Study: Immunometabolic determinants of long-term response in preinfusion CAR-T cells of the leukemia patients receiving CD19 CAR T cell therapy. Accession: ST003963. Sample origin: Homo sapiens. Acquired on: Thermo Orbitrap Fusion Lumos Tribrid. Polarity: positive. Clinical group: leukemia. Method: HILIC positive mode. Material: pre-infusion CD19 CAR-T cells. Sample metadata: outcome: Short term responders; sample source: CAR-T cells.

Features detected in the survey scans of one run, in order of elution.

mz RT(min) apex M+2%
176.0658 6.25 1.3e5 -
220.9097 6.25 1.1e5 -
154.1339 6.25 9.7e4 -
186.9954 6.26 9.0e5 -
268.9984 6.26 4.9e5 -
133.9824 6.26 2.3e5 -
264.1595 6.27 1.9e5 -
178.2860 6.27 1.8e5 -
246.9636 6.27 5.0e5 -
127.0866 6.27 3.2e5 -
224.9817 6.27 1.9e5 -
248.9606 6.27 1.6e5 -
439.9979 6.27 1.3e5 -
304.9223 6.27 1.2e5 -
370.9944 6.27 1.0e5 -
328.9227 6.28 3.6e5 -
521.0357 6.28 3.4e5 -
273.9825 6.28 3.3e5 -
412.9791 6.28 2.9e5 -
499.0541 6.28 2.9e5 -
288.9302 6.28 2.2e5 -
252.0006 6.28 1.7e5 -
454.9459 6.28 1.1e5 -
472.9339 6.28 1.1e5 -
111.0165 6.28 9.4e4 -
182.9969 6.29 1.2e5 -
88.0505 6.30 4.7e5 -
83.0603 6.31 6.8e5 -
125.1073 6.31 3.4e5 -
529.0801 6.31 2.3e5 -
551.0623 6.31 2.2e5 -
315.0873 6.31 1.4e5 -
166.0166 6.31 1.3e5 -
329.1572 6.31 1.2e5 -
344.1136 6.31 1.2e5 -
385.0468 6.32 8.9e5 -
457.1614 6.32 2.3e5 -
316.0825 6.32 2.2e5 -
318.9565 6.32 1.9e5 -
443.0053 6.32 1.6e5 -
401.1352 6.32 9.3e4 -
132.1019 6.33 1.1e6 -
86.0964 6.33 4.4e5 -
251.9698 6.33 2.2e5 -
302.1035 6.33 1.3e5 -
266.1729 6.33 1.2e5 -
97.0647 6.33 1.1e5 -
288.2534 6.33 9.7e4 -
288.0875 6.34 4.0e5 -
366.0085 6.34 1.7e5 -
348.1240 6.34 1.4e5 -
145.1085 6.34 1.2e5 -
213.0231 6.34 1.1e5 -
130.1590 6.35 1.0e6 -
386.1242 6.35 5.2e5 -
276.9898 6.35 5.1e5 -
196.0459 6.35 4.1e5 -
429.0680 6.35 3.3e5 -
559.1063 6.35 2.2e5 -
473.0317 6.35 2.2e5 -
330.0981 6.35 2.1e5 -
501.1987 6.35 2.0e5 -
278.9869 6.35 1.7e5 -
310.1682 6.35 1.6e5 -
528.1982 6.35 1.6e5 -
304.0090 6.35 1.6e5 -
486.0562 6.35 1.5e5 -
255.0079 6.35 1.5e5 -
589.1330 6.35 1.3e5 -
437.0868 6.35 1.3e5 -
431.0653 6.35 1.0e5 -
240.8844 6.35 1.0e5 -
373.1116 6.35 9.7e4 -
305.0846 6.35 9.3e4 -
414.0699 6.35 9.3e4 -
199.0535 6.35 9.3e4 -
170.0811 6.35 9.7e5 -
430.1617 6.35 9.5e5 -
393.0912 6.35 9.2e5 -
415.0732 6.35 8.8e5 -
205.0682 6.35 8.3e5 -
122.0713 6.35 8.2e5 -
214.0451 6.35 8.2e5 -
232.0558 6.35 7.6e5 -
406.1156 6.35 7.3e5 -
428.0976 6.35 7.1e5 -
100.0869 6.35 6.8e5 -
210.0737 6.35 5.7e5 -
384.1337 6.35 5.5e5 -
152.0707 6.35 3.9e5 -
144.0478 6.35 3.3e5 -
145.0972 6.35 2.7e5 -
324.1838 6.35 2.3e5 -
282.0269 6.35 1.8e5 -
379.1283 6.35 1.7e5 -
581.0885 6.35 1.7e5 -
414.1348 6.35 1.5e5 -
370.1059 6.35 1.5e5 -
218.0278 6.35 1.4e5 -
224.0950 6.35 1.3e5 -
537.1250 6.35 1.2e5 -
220.1808 6.35 1.2e5 -
567.1512 6.35 1.2e5 -
289.0715 6.35 1.1e5 -
341.1571 6.35 1.1e5 -
602.1576 6.35 9.8e4 -
303.0874 6.35 9.2e4 -
140.0681 6.36 9.2e5 -
140.1182 6.36 6.0e5 -
106.0862 6.36 5.3e5 -
124.0523 6.36 3.5e5 -
123.0553 6.36 3.5e5 -
110.0600 6.36 1.9e5 -
112.0617 6.37 3.4e5 -
124.0757 6.37 1.6e5 -
398.0712 6.38 3.7e5 -
376.0893 6.38 1.9e5 -
354.1074 6.38 1.0e5 -
224.1987 6.38 9.7e4 -
301.0340 6.39 1.9e5 -
100.0869 6.40 6.9e5 -
268.0324 6.40 2.1e5 -
128.0818 6.40 1.1e5 -
173.0784 6.40 1.1e5 -
268.9984 6.41 9.4e5 8
83.0603 6.41 6.9e5 -
217.1047 6.41 3.5e5 -
441.1221 6.41 2.3e5 -
419.1403 6.41 1.7e5 -
347.9729 6.41 1.5e5 -
351.0015 6.41 1.0e5 -
97.0760 6.42 4.3e5 -
290.0144 6.42 3.7e5 -
317.0334 6.42 2.8e5 -
314.0587 6.42 1.7e5 -
333.9729 6.42 1.6e5 -
292.0115 6.42 1.2e5 -
244.9542 6.42 1.2e5 -
344.9847 6.42 1.1e5 -
302.9398 6.42 1.0e5 -
272.0038 6.42 1.0e5 -
349.9699 6.43 9.5e4 -
140.0018 6.44 8.7e5 -
262.9816 6.44 2.5e5 -
331.9810 6.44 2.0e5 -
371.9733 6.44 1.3e5 -
280.9543 6.44 1.2e5 -
130.1590 6.45 7.9e5 -
181.0286 6.45 6.1e5 -
180.9785 6.45 2.5e5 -
139.9878 6.45 2.0e5 -
167.0485 6.45 1.5e5 -
199.0012 6.46 1.2e6 -
200.9967 6.46 4.7e5 -
158.0125 6.46 2.3e5 -
157.9746 6.46 2.1e5 -
194.1176 6.46 1.6e5 -
165.0509 6.46 1.3e5 -
305.9885 6.47 1.3e5 -
248.0296 6.48 2.3e5 -
200.0231 6.48 1.9e5 -
235.0052 6.48 1.6e5 -
96.9217 6.48 1.6e5 -
182.9969 6.48 1.4e5 -
175.9853 6.48 1.1e5 -
225.2075 6.48 1.1e5 -
112.8956 6.49 7.5e5 -
250.9791 6.49 3.1e5 -
213.0231 6.49 2.8e5 -
284.9724 6.49 2.7e5 -
220.9527 6.49 1.6e5 -
278.9552 6.49 1.4e5 -
84.9112 6.49 1.3e5 -
202.9693 6.50 5.2e5 -
120.9662 6.50 2.8e5 -
346.0065 6.50 1.7e5 -
348.9561 6.50 1.5e5 -
160.9013 6.50 1.2e5 -
300.9465 6.50 1.1e6 -
228.9973 6.50 8.8e5 -
264.0035 6.50 6.5e5 -
398.9233 6.50 6.0e5 -
294.9295 6.50 4.3e5 -
292.8759 6.50 3.3e5 -
376.9316 6.50 1.9e5 -
302.9446 6.50 1.7e5 -
230.9956 6.50 1.6e5 -
294.8734 6.50 1.4e5 -
400.9214 6.50 1.3e5 -
266.0017 6.50 1.2e5 -
375.0984 6.51 1.2e6 -
446.1356 6.51 7.6e5 -
266.9531 6.51 7.3e5 -
312.9024 6.51 5.8e5 -
198.9708 6.51 4.3e5 -
364.9299 6.51 3.9e5 -
496.9004 6.51 3.4e5 -
314.8983 6.51 2.2e5 -
243.0015 6.51 2.2e5 -
473.1351 6.51 2.0e5 -
304.0616 6.51 1.8e5 -
268.9513 6.51 1.5e5 -
377.0959 6.51 1.2e5 -
366.9278 6.51 1.1e5 -
488.8304 6.51 1.1e5 -
363.9788 6.51 1.1e5 -
361.9806 6.52 5.4e5 -
402.0982 6.52 4.5e5 -
240.1724 6.52 3.7e5 -
365.9206 6.52 2.7e5 -
462.9072 6.52 2.3e5 -
594.8777 6.52 2.1e5 -
490.8834 6.52 1.7e5 -
332.0565 6.52 1.5e5 -
412.8760 6.52 1.3e5 -
225.9701 6.52 1.1e5 -
114.8928 6.53 9.4e5 -
504.8039 6.53 4.4e5 -
406.8268 6.53 3.7e5 -
178.2823 6.53 3.6e5 -
312.8455 6.53 2.5e5 -
335.8688 6.53 2.3e5 -
459.9581 6.53 1.9e5 -
152.9351 6.53 1.6e5 -
433.8462 6.53 1.4e5 -
614.8470 6.53 1.2e5 -
702.7541 6.53 9.8e4 -
630.8220 6.54 1.1e6 14
514.8724 6.54 1.0e6 -
318.8786 6.54 6.6e5 -
708.8281 6.54 5.9e5 53
140.9363 6.54 5.8e5 -
602.7808 6.54 4.4e5 -
290.8839 6.54 3.8e5 -
506.8015 6.54 3.6e5 -
728.7990 6.54 3.4e5 -
604.7789 6.54 3.3e5 -
139.9146 6.54 3.1e5 -
165.9303 6.54 3.1e5 -
408.8246 6.54 2.9e5 -
178.2864 6.54 2.6e5 -
79.9897 6.54 2.1e5 -
83.2228 6.54 2.1e5 -
210.8727 6.54 2.0e5 -
320.8769 6.54 1.9e5 -
83.2243 6.54 1.7e5 -
116.8909 6.54 1.6e5 -
470.8060 6.54 1.5e5 -
508.7994 6.54 1.2e5 -
206.9820 6.54 1.2e5 -
416.8555 6.54 1.2e5 -
629.7995 6.54 9.3e4 -
434.8678 6.55 7.8e5 -
538.1634 6.55 2.5e5 -
320.9164 6.55 2.0e5 -
330.7883 6.55 1.9e5 -
202.0888 6.55 1.6e5 -
109.9167 6.55 1.5e5 -
514.8325 6.55 1.4e5 -
164.9351 6.55 1.4e5 -
166.9506 6.55 1.3e5 -
428.7647 6.55 1.2e5 -
666.7607 6.55 1.0e5 -
212.8700 6.55 1.0e5 -
557.9343 6.55 9.5e4 -
513.8778 6.56 3.1e5 -
372.8294 6.56 3.1e5 -
220.9016 6.56 2.5e5 -
122.9245 6.56 1.4e5 -
194.9457 6.56 1.2e5 -
115.0501 6.56 1.2e5 -
588.8597 6.56 1.1e5 -
374.8271 6.56 9.7e4 -
176.8754 6.57 1.1e6 -
317.9239 6.57 8.0e5 -
392.9064 6.57 5.6e5 -
237.8916 6.57 3.8e5 -
232.8110 6.57 3.5e5 -
178.8736 6.57 3.0e5 -
484.7944 6.57 1.8e5 -
418.8940 6.57 1.5e5 -
700.7575 6.57 1.5e5 -
516.8713 6.57 1.5e5 -
544.1723 6.57 1.3e5 -
417.8989 6.57 1.2e5 -
234.8091 6.57 1.2e5 -
544.7602 6.57 1.2e5 -
190.0033 6.57 1.2e5 -
316.8983 6.57 1.2e5 -
192.9663 6.57 1.0e5 -
582.7717 6.57 1.0e5 -
371.1012 6.57 9.5e4 -
385.1624 6.57 9.2e4 -
94.9295 6.58 2.9e5 -
410.8793 6.58 2.3e5 -
376.1009 6.58 1.8e5 -
345.1309 6.58 1.5e5 -
394.9046 6.58 1.4e5 -
386.8168 6.58 1.2e5 -
212.8519 6.58 1.2e5 -
400.9216 6.58 1.0e5 -
401.1573 6.58 9.4e4 -
233.0788 6.59 3.4e5 -
195.0531 6.59 2.5e5 -
302.9444 6.59 1.4e5 -
242.0789 6.59 1.4e5 -
357.1309 6.59 1.2e5 -
296.9280 6.60 1.9e5 -
376.9317 6.60 1.8e5 -
189.0524 6.60 9.9e4 -
327.1206 6.60 9.8e4 -
348.8069 6.60 9.6e4 -
202.9692 6.61 3.3e5 -
194.8549 6.61 2.2e5 -
203.2231 6.61 1.6e5 -
196.9524 6.61 1.2e5 -
284.9724 6.61 1.2e5 -
176.1394 6.61 1.1e5 -
274.9098 6.61 1.1e5 -
372.8428 6.61 1.0e5 -
160.9013 6.62 1.6e5 -
274.9207 6.62 1.4e5 -
278.9549 6.62 1.1e5 -
346.0066 6.62 9.7e4 -
90.0913 6.63 3.6e5 -
392.2462 6.63 9.3e4 -
126.1364 6.65 3.2e5 -
119.0896 6.65 1.5e5 -
175.9852 6.65 1.1e5 -
157.0971 6.66 4.7e5 -
83.0603 6.67 6.7e5 -
97.0760 6.67 3.9e5 -
96.0443 6.67 3.3e5 -
106.0862 6.67 2.2e5 -
194.1176 6.67 1.8e5 -
130.1590 6.68 8.1e5 -
408.1797 6.68 1.2e5 -
159.9700 6.68 1.1e5 -
162.0761 6.68 9.7e4 -
200.9967 6.68 5.9e5 -
87.0916 6.68 5.0e5 -
125.1074 6.68 3.1e5 -
157.9746 6.68 2.8e5 -
324.1837 6.68 1.1e5 -
139.9878 6.71 2.8e5 -
101.0709 6.71 2.6e5 -
248.0297 6.71 1.8e5 -
96.9217 6.71 1.7e5 -
178.8810 6.71 9.8e4 -
122.0812 6.72 7.3e5 -
200.0046 6.72 1.1e5 -
158.9724 6.72 1.0e5 -
87.0917 6.73 5.1e5 -
113.0709 6.73 2.7e5 -
195.1227 6.73 2.6e5 -
175.0012 6.73 1.2e5 -
129.1022 6.74 4.3e5 -
96.0443 6.74 3.7e5 -
158.0125 6.74 2.7e5 -
199.9991 6.74 1.9e5 -
264.1595 6.74 1.5e5 -
224.0950 6.74 1.1e5 -
91.0501 6.74 9.5e4 -
200.0231 6.75 2.2e5 -
165.0509 6.75 1.4e5 -
97.0760 6.76 4.4e5 -
173.1284 6.76 3.7e5 -
141.9833 6.76 1.0e5 -
160.1161 6.76 9.9e4 -
130.1589 6.77 7.8e5 -
158.1539 6.77 1.1e5 -
129.0658 6.77 9.3e4 -
95.0603 6.78 3.1e5 -
115.0865 6.78 8.5e5 -
122.0964 6.78 7.8e5 -
145.1336 6.78 2.7e5 -
180.9785 6.78 2.3e5 -
114.1106 6.78 1.5e5 -
211.0124 6.78 1.4e5 -
262.9815 6.78 1.2e5 -
331.9808 6.78 1.2e5 -
140.0018 6.79 9.9e5 -
430.1617 6.79 5.2e5 -
104.0706 6.79 3.4e5 -
225.2075 6.79 3.2e5 -
162.9070 6.79 2.4e5 -
210.9930 6.79 2.3e5 -
386.1242 6.79 1.9e5 -
288.0875 6.79 1.8e5 -
107.9668 6.79 1.6e5 -
537.8788 6.79 1.5e5 -
554.9054 6.79 1.1e5 -
120.0808 6.79 9.4e4 -
181.0285 6.80 7.9e5 -
83.0603 6.80 7.1e5 -
90.0913 6.80 4.2e5 -
187.1442 6.80 3.3e5 -
264.0593 6.80 1.5e5 -
328.0897 6.80 1.5e5 -
118.0651 6.80 9.4e4 -
